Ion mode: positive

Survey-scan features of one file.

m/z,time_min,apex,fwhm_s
596.564,15.97,6.1e1,17
528.516,15.97,3.0e1,6
561.476,15.97,2.2e1,6
703.657,15.97,1.8e1,4
138.981,15.97,1.5e1,3
606.548,15.97,8.0e1,13
628.531,15.97,3.5e1,7
631.562,15.97,2.8e1,4
612.606,15.97,2.6e1,7
229.142,15.97,1.9e1,3
534.466,15.98,4.7e1,4
581.549,15.98,3.9e1,6
656.569,15.98,2.5e1,9
704.656,15.98,2.0e1,6
245.881,15.98,1.7e1,7
633.377,15.99,7.3e1,4
605.540,15.99,3.7e1,6
317.197,15.99,3.5e1,4
146.982,15.99,3.3e1,9
506.448,15.99,2.5e1,5
603.530,15.99,2.3e1,5
513.497,15.99,1.9e1,3
661.384,16.00,5.2e1,4
228.192,16.00,4.3e1,3
607.553,16.00,3.9e1,9
181.122,16.00,2.8e1,3
435.265,16.00,2.8e1,3
575.500,16.00,2.6e1,3
113.019,16.00,2.6e1,6
603.386,16.00,2.1e1,3
705.377,16.00,1.9e1,3
689.632,16.00,1.9e1,9
609.577,16.01,3.8e1,4
674.616,16.01,3.5e1,3
658.574,16.01,3.4e1,5
186.976,16.01,3.3e1,7
642.566,16.01,3.2e1,4
625.595,16.01,2.9e1,3
243.880,16.01,2.8e1,10
622.573,16.02,5.8e1,7
